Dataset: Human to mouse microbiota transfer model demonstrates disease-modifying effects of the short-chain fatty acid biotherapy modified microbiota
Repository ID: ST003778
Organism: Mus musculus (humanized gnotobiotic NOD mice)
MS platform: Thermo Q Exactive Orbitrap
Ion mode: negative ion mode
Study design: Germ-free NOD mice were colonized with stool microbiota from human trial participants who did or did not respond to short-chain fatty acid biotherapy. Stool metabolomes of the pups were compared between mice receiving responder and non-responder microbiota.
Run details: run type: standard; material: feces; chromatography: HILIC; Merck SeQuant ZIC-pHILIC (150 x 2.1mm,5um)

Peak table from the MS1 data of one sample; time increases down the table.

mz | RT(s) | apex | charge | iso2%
308.2958 | 206 | 7.4e4 | - | -
269.1306 | 206 | 6.1e4 | - | -
120.0453 | 206 | 3.6e4 | - | -
298.0471 | 207 | 1.3e5 | - | -
255.2608 | 207 | 1.2e5 | - | -
209.0850 | 207 | 6.3e4 | - | -
226.1084 | 208 | 5.5e4 | - | -
455.2916 | 208 | 4.0e4 | - | -
284.0456 | 208 | 3.8e4 | - | -
255.1967 | 209 | 1.2e5 | - | -
248.0799 | 209 | 7.1e4 | - | -
611.2560 | 209 | 4.7e4 | - | -
220.9362 | 209 | 4.6e4 | - | -
225.1855 | 210 | 1.5e5 | - | -
337.3303 | 210 | 1.4e5 | - | -
407.2220 | 210 | 8.2e4 | - | -
333.2203 | 210 | 6.1e4 | - | -
307.2279 | 210 | 5.0e4 | - | -
124.0015 | 210 | 4.2e4 | - | -
299.2013 | 211 | 1.5e5 | - | -
299.2591 | 211 | 1.0e5 | - | -
254.2207 | 211 | 7.8e4 | - | -
278.2488 | 211 | 7.7e4 | - | -
281.2648 | 211 | 4.9e4 | - | -
132.0566 | 212 | 2.1e5 | - | -
283.0418 | 212 | 1.8e5 | - | -
148.0516 | 212 | 1.4e5 | - | -
315.0575 | 212 | 1.1e5 | - | -
195.1390 | 212 | 1.1e5 | - | -
311.2226 | 212 | 1.0e5 | - | -
237.1095 | 212 | 8.5e4 | - | -
282.0456 | 212 | 7.1e4 | - | -
134.0360 | 212 | 6.8e4 | - | -
187.0613 | 212 | 5.9e4 | - | -
316.0767 | 212 | 4.5e4 | - | -
137.0243 | 212 | 3.6e4 | - | -
253.0751 | 213 | 1.7e5 | - | -
91.0217 | 213 | 1.6e5 | - | -
299.0441 | 213 | 9.1e4 | - | -
89.0243 | 213 | 6.1e4 | - | -
323.2229 | 213 | 6.0e4 | - | -
186.1136 | 213 | 5.2e4 | - | -
301.1659 | 213 | 5.1e4 | - | -
85.0290 | 213 | 3.7e4 | - | -
282.9102 | 213 | 3.1e4 | - | -
454.2232 | 214 | 6.5e4 | - | -
107.0362 | 214 | 2.0e5 | - | -
271.2279 | 214 | 1.3e5 | - | -
91.0300 | 214 | 1.3e5 | - | -
165.1284 | 214 | 1.2e5 | - | -
121.0519 | 214 | 1.1e5 | - | -
186.0782 | 214 | 7.7e4 | - | -
292.1917 | 214 | 6.1e4 | - | -
255.1600 | 215 | 1.1e5 | - | -
130.0410 | 215 | 8.3e4 | - | -
209.1183 | 215 | 6.8e4 | - | -
283.2475 | 215 | 5.9e4 | - | -
100.9888 | 215 | 5.0e4 | - | -
397.2580 | 215 | 3.4e4 | - | -
301.2173 | 216 | 1.2e5 | - | -
267.1962 | 216 | 6.7e4 | - | -
192.1156 | 216 | 5.5e4 | - | -
329.1529 | 216 | 5.1e4 | - | -
629.2656 | 216 | 4.9e4 | - | -
241.1812 | 217 | 5.4e4 | - | -
414.1995 | 218 | 1.9e5 | - | -
431.0576 | 218 | 1.0e5 | - | -
377.1587 | 218 | 5.7e4 | - | -
360.2986 | 219 | 1.8e5 | - | -
91.0219 | 219 | 1.5e5 | - | -
227.1651 | 219 | 1.2e5 | - | -
269.1395 | 219 | 8.2e4 | - | -
197.1545 | 219 | 7.6e4 | - | -
356.1713 | 219 | 7.4e4 | - | -
521.2425 | 220 | 9.6e4 | - | -
87.0450 | 220 | 6.8e4 | - | -
277.1810 | 220 | 5.7e4 | - | -
225.0248 | 221 | 2.0e5 | - | -
229.1443 | 221 | 6.6e4 | - | -
205.1516 | 221 | 3.4e4 | - | -
92.0253 | 222 | 2.0e5 | - | -
149.0459 | 222 | 1.9e5 | - | -
111.0563 | 222 | 1.7e5 | - | -
91.0300 | 222 | 1.5e5 | - | -
124.0514 | 222 | 1.1e5 | - | -
97.0406 | 222 | 1.1e5 | - | -
283.1341 | 222 | 7.8e4 | - | -
587.2176 | 222 | 6.7e4 | - | -
95.9800 | 223 | 8.7e4 | - | -
373.0439 | 223 | 6.9e4 | - | -
536.2919 | 224 | 1.1e5 | - | -
330.0885 | 224 | 9.2e4 | - | -
115.0400 | 224 | 8.4e4 | - | -
242.0570 | 224 | 7.9e4 | - | -
267.1597 | 224 | 7.6e4 | - | -
167.0200 | 225 | 1.4e5 | - | -
209.1546 | 225 | 1.3e5 | - | -
121.0406 | 225 | 7.2e4 | - | -
534.2548 | 226 | 7.1e4 | - | -
543.2562 | 226 | 1.6e5 | - | -
454.1747 | 226 | 1.5e5 | - | -
299.0265 | 226 | 1.3e5 | - | -
96.9773 | 226 | 1.2e5 | - | -
313.2386 | 226 | 8.5e4 | - | -
107.5713 | 226 | 7.9e4 | - | -
89.0244 | 226 | 6.6e4 | - | -
375.3543 | 228 | 1.8e5 | - | -
498.3869 | 228 | 1.4e5 | - | -
100.9821 | 228 | 9.4e4 | - | -
375.2112 | 229 | 1.6e5 | - | -
896.5662 | 229 | 1.5e5 | 1 | -
183.1389 | 229 | 1.4e5 | - | -
158.1198 | 229 | 1.2e5 | - | -
751.5857 | 229 | 1.0e5 | - | -
215.1287 | 229 | 9.8e4 | - | -
199.1339 | 229 | 9.4e4 | - | -
170.0819 | 229 | 5.4e4 | - | -
626.2341 | 230 | 1.7e5 | 1 | -
522.2730 | 230 | 1.5e5 | - | -
264.1603 | 230 | 1.2e5 | - | -
185.1055 | 230 | 1.2e5 | - | -
560.2634 | 230 | 1.2e5 | - | -
251.0923 | 230 | 1.0e5 | - | -
100.0847 | 230 | 9.7e4 | - | -
415.2823 | 230 | 8.0e4 | - | -
244.1550 | 231 | 1.5e5 | - | -
1019.5639 | 231 | 1.3e5 | - | -
127.8972 | 231 | 1.2e5 | - | -
124.5733 | 231 | 1.1e5 | - | -
394.3035 | 231 | 1.0e5 | - | -
137.0355 | 232 | 2.1e5 | - | -
421.2954 | 232 | 2.0e5 | - | -
134.8653 | 232 | 1.4e5 | - | -
583.2685 | 232 | 1.3e5 | - | -
373.1663 | 232 | 1.2e5 | - | -
93.8232 | 232 | 1.0e5 | - | -
241.0866 | 232 | 1.0e5 | - | -
373.2740 | 232 | 9.2e4 | - | -
437.2640 | 233 | 1.3e5 | - | -
129.0556 | 233 | 1.1e5 | - | -
213.1496 | 233 | 1.0e5 | - | -
481.2531 | 233 | 9.9e4 | - | -
107.5681 | 233 | 8.3e4 | - | -
124.0015 | 233 | 6.7e4 | - | -
157.1060 | 234 | 1.8e5 | - | -
496.2733 | 234 | 1.6e5 | - | -
498.1907 | 234 | 1.5e5 | - | -
157.1447 | 235 | 1.9e5 | - | -
261.0981 | 235 | 1.1e5 | - | -
164.0352 | 235 | 8.5e4 | - | -
398.2760 | 235 | 8.3e4 | - | -
605.2546 | 235 | 7.8e4 | - | -
521.2416 | 236 | 8.8e4 | - | -
447.2938 | 237 | 1.0e5 | - | -
167.1075 | 237 | 8.1e4 | - | -
272.9220 | 237 | 6.1e4 | - | -
742.4979 | 238 | 1.2e5 | - | -
206.0469 | 238 | 6.7e4 | - | -
198.0592 | 238 | 1.5e5 | - | -
150.0087 | 238 | 1.4e5 | - | -
202.0873 | 238 | 9.8e4 | - | -
168.0498 | 238 | 8.7e4 | - | -
215.1651 | 238 | 7.5e4 | - | -
249.0984 | 238 | 7.1e4 | - | -
165.0198 | 238 | 6.8e4 | - | -
460.2741 | 239 | 1.9e5 | - | -
173.1001 | 239 | 1.2e5 | - | -
95.9800 | 239 | 9.2e4 | - | -
679.5003 | 239 | 8.3e4 | - | -
135.9708 | 239 | 6.0e4 | - | -
357.1710 | 240 | 1.6e5 | - | -
375.3532 | 240 | 1.1e5 | - | -
191.1077 | 240 | 1.1e5 | - | -
244.9056 | 240 | 1.1e5 | - | -
151.0061 | 240 | 1.0e5 | - | -
96.9773 | 240 | 6.4e4 | - | -
200.1293 | 241 | 5.7e4 | - | -
157.0507 | 243 | 1.7e5 | - | -
120.0566 | 243 | 1.5e5 | - | -
136.0514 | 243 | 1.2e5 | - | -
536.2920 | 243 | 1.1e5 | - | -
185.0817 | 243 | 7.2e4 | - | -
167.0442 | 244 | 1.1e5 | - | -
947.5990 | 244 | 8.8e4 | - | -
111.0562 | 244 | 8.3e4 | - | -
375.1999 | 245 | 1.3e5 | - | -
91.0219 | 245 | 1.3e5 | - | -
155.0714 | 245 | 8.3e4 | - | -
101.0427 | 246 | 1.7e5 | - | -
165.0552 | 246 | 1.4e5 | - | -
115.0399 | 246 | 8.2e4 | - | -
499.3310 | 246 | 8.1e4 | - | -
345.1721 | 247 | 1.2e5 | - | -
224.1080 | 248 | 2.0e5 | - | -
537.2864 | 248 | 1.6e5 | - | -
331.1279 | 248 | 1.2e5 | - | -
87.0450 | 248 | 1.1e5 | - | -
490.3053 | 249 | 1.9e5 | - | -
516.3298 | 249 | 1.7e5 | - | -
239.1401 | 249 | 1.5e5 | - | -
